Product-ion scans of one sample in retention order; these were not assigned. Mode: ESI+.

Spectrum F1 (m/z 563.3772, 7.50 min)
184.0734   163
560.3801   43
563.3777   999

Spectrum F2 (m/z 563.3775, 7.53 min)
184.0733   101
560.3795   52
561.3826   15
563.3776   999

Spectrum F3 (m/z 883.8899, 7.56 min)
98.0614   24
98.0708   34
109.0632   52
110.0712   999
111.0739   61
127.0990   34
153.0768   66
294.8791   33
422.9368   31
461.9576   38
519.0180   39
542.9979   22
544.9958   38
879.8917   25
881.8914   138
883.8893   220

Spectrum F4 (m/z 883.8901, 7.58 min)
98.0709   29
109.0631   49
110.0711   999
111.0743   54
127.0973   47
153.0767   62
292.8777   20
294.8786   27
420.9397   20
422.9376   33
461.9596   31
519.0162   30
544.9961   39
881.8906   114
883.8896   166

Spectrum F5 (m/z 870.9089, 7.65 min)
100.0758   28
118.0866   22
237.9622   61
239.9604   58
294.8794   20
316.8805   481
317.8843   59
318.8784   999
319.8821   109
320.8766   390
321.8812   36
433.9593   305
434.9624   57
435.9571   685
436.9610   110
437.9559   257
438.9583   35

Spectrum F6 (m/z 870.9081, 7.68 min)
100.0759   26
173.0551   26
237.9623   70
239.9601   62
294.8775   48
296.8768   30
316.8801   434
317.8837   51
318.8783   999
319.8820   90
320.8763   418
321.8790   33
433.9596   284
434.9629   45
435.9576   679
436.9612   103
437.9557   247
438.9580   29

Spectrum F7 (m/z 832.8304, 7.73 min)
86.0598   47
112.0389   42
147.0758   43
173.0553   332
200.0657   51
240.9726   49
242.9714   46
278.8830   46
292.8805   424
293.8825   53
294.8787   999
295.8805   89
296.8770   375
319.8752   70
321.8889   122
323.8861   43
332.8580   55
345.8710   98
347.8694   269
349.8685   80
493.9386   56
520.9478   49
536.9597   76
538.9599   166
540.9597   77

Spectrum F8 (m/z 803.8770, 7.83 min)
102.0554   128
117.0783   84
130.0859   58
144.1020   82
268.9810   36
292.8810   34
294.8785   62
408.9701   72
410.9677   34
437.0071   249
438.0103   46
439.0050   616
440.0092   83
441.0031   232
442.0074   36
462.9864   370
463.9891   76
464.9844   899
465.9877   166
466.9828   390
467.9859   68
489.9978   37
491.9950   98
493.9937   40
799.8820   40
800.8840   34
801.8793   639
803.8778   999

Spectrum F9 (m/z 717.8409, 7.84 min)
224.9909   33
226.9891   35
278.8837   78
292.8811   157
294.8789   492
295.8822   54
296.8769   212
318.9159   32
350.9691   34
352.9693   75
376.9494   56
378.9485   161
380.9464   49
714.8534   32
715.8441   625
717.8413   999

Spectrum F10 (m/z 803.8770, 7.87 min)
102.0551   69
117.0786   69
130.0860   56
144.1015   60
294.8799   44
333.8885   39
408.9720   43
437.0070   175
438.0093   51
439.0054   545
440.0085   75
441.0031   174
442.0057   31
462.9866   281
463.9900   67
464.9848   697
465.9878   126
466.9826   289
467.9871   36
491.9955   65
799.8811   29
800.8859   33
801.8795   619
803.8776   999

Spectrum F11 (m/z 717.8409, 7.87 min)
72.0813   32
218.1050   26
224.9900   24
226.9880   35
276.8860   33
278.8832   84
280.8818   37
292.8806   222
293.8838   20
294.8788   497
295.8821   49
296.8764   211
318.9140   28
350.9702   35
352.9679   84
354.9670   32
361.9192   20
366.9837   51
368.9808   23
376.9486   63
378.9476   141
380.9456   52
714.8546   37
715.8450   649
717.8413   999

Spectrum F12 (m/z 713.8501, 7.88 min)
72.0816   203
224.9903   121
276.8861   190
278.8837   176
292.8812   852
294.8790   870
296.8760   121
350.9711   194
352.9687   168
364.9856   203
366.9845   292
376.9496   242
378.9490   246
711.8654   146
713.8539   999

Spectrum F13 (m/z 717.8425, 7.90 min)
72.0815   48
224.9893   27
278.8834   103
280.8815   40
292.8801   230
294.8786   504
295.8811   42
296.8755   183
350.9704   29
352.9670   73
354.9648   44
366.9841   63
368.9807   39
376.9500   61
378.9470   152
380.9460   56
714.8596   40
715.8453   674
717.8408   999

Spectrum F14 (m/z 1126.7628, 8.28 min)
376.2591   999
377.2625   219
378.2657   30
394.2695   39
751.5110   245
752.5143   114
753.5173   29

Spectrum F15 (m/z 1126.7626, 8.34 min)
376.2599   999
377.2629   245
378.2664   30
394.2705   36
751.5124   219
752.5164   126
753.5182   26

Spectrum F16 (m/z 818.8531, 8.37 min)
98.0600   454
115.0864   134
141.0652   47
227.9498   35
240.9727   151
242.9705   153
276.8845   32
278.8830   65
280.8817   28
289.8573   32
291.8546   65
292.8801   435
293.8846   43
294.8780   999
295.8822   77
296.8761   388
297.8799   31
306.8739   47
319.8851   44
321.8888   136
323.8872   58
330.8601   105
332.8574   238
334.8561   95
358.2491   44
398.2411   56
442.3066   84
444.9388   32
446.9365   71
461.9474   34
477.9602   261
478.9629   48
479.9575   646
480.9606   114
481.9562   257
482.9583   33

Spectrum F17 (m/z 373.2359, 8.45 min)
208.1449   57
209.1283   172
218.1283   106
275.1761   119
292.2017   196
293.1879   51
302.1872   167
373.2348   999

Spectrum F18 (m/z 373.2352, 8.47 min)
209.1281   126
218.1283   85
275.1750   83
292.2025   154
293.1843   58
302.1865   154
373.2347   999

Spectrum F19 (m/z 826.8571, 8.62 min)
70.0656   366
84.0449   49
96.0445   104
153.0657   47
240.9727   55
242.9711   48
264.8676   32
278.8845   29
292.8800   121
294.8782   191
296.8767   81
333.8728   25
335.8683   68
337.8685   24
404.9272   26
418.9064   36
422.9378   44
437.1937   76
438.1963   28
485.9650   427
486.9682   100
487.9633   999
488.9669   212
489.9620   394
490.9640   59
514.9734   30

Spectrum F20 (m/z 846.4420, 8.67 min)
119.0857   999
120.0889   108
129.0548   51
135.0804   353
136.0843   36
147.0649   54
281.1386   124
415.2121   871
416.2153   220
417.2184   35
429.3462   58
432.2383   389
433.2421   99
437.1942   478
438.1973   130

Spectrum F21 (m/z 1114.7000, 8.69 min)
100.0396   85
240.9717   75
242.9712   60
276.9739   77
278.8833   109
278.9713   65
292.8804   513
294.8787   999
295.8815   91
296.8765   425
317.8759   67
319.8749   130
345.8896   61
392.9259   84
403.9121   65
405.9117   125
416.9080   103
418.9059   251
420.9052   84
436.9345   407
437.9387   72
438.9321   863
439.9361   112
440.9306   385
441.9324   60
443.9191   97
445.9172   191
447.9156   77
757.7990   70
773.8113   70
775.8088   93
777.8068   69
784.8101   79
800.8217   87
802.8211   160
804.8184   92

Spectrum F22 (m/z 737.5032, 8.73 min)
322.2858   265
323.2882   76
437.1937   53
737.5025   999

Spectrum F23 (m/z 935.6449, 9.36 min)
104.1071   240
184.0734   355
440.3168   28
454.3295   43
459.2499   48
478.3286   28
496.3398   999
497.3433   245
498.3449   41
518.3220   106
519.3238   42

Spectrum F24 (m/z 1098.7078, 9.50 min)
84.0446   108
240.9724   96
242.9716   69
278.8835   80
280.8819   39
292.8806   251
294.8784   513
295.8824   45
296.8763   192
317.8754   66
319.8745   120
321.8865   75
332.8580   46
357.0081   55
359.0058   51
374.9333   82
376.9315   163
378.9296   65
387.9180   61
389.9155   123
391.9133   52
402.9111   74
420.9389   452
421.9432   74
422.9370   999
423.9405   135
424.9352   416
425.9381   47
429.9214   81
431.9196   41
739.8056   60
741.8040   103
743.8014   57
759.8143   66
768.8137   40
786.8250   66

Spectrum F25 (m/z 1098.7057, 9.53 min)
84.0450   96
240.9720   76
242.9713   71
276.8860   43
278.8837   97
292.8810   255
294.8787   514
295.8832   45
296.8766   205
317.8763   67
319.8748   140
321.8831   61
332.8576   54
357.0081   58
359.0062   52
374.9339   98
376.9315   195
378.9301   73
387.9174   69
389.9158   119
391.9141   49
402.9110   71
420.9392   448
421.9429   76
422.9372   999
423.9403   137
424.9355   433
425.9384   46
429.9214   91
739.8073   79
741.8035   127
743.8035   67
759.8145   69
768.8138   47
784.8273   43
786.8251   75

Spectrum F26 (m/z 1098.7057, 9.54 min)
84.0447   93
111.0553   44
240.9725   90
242.9709   85
276.8860   44
278.8836   93
292.8806   251
294.8788   523
295.8841   43
296.8767   220
317.8758   69
319.8751   152
321.8842   62
332.8577   53
357.0079   51
359.0062   50
374.9333   90
376.9318   176
378.9302   79
387.9184   61
389.9155   125
391.9139   53
402.9118   71
420.9394   458
421.9427   82
422.9373   999
423.9409   131
424.9357   424
429.9221   79
739.8062   84
741.8046   129
743.8022   74
759.8148   68
768.8148   42
784.8265   44
786.8259   58

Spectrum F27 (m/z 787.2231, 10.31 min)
110.0714   999
111.0746   50
127.0979   43
153.0774   102
326.2694   305
327.2724   55
459.9621   160
461.9605   255
462.9652   34
463.9580   119
563.0088   61
785.2235   163
787.2207   401

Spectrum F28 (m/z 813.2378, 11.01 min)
110.0715   999
111.0741   55
153.0767   99
352.2847   386
353.2866   70
459.9613   149
461.9594   342
463.9576   145
563.0079   70
811.2380   293
813.2348   602

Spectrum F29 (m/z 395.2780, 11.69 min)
124.0871   311
141.1143   67
263.0125   73
264.0116   41
393.3589   270
395.2772   999

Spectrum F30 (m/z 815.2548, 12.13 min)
110.0715   999
111.0731   52
127.0985   58
153.0771   95
354.3000   387
355.3040   79
459.9616   199
461.9598   370
462.9623   84
463.9580   140
563.0063   95
565.0071   59
813.2544   262
815.2529   625

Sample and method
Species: Verongula (sponge)
Method: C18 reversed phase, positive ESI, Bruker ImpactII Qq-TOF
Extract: dichloromethane-methanol (1:1)
Material: frozen sponge tissue
Project: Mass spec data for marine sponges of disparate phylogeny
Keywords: Marine sponge, Natural products
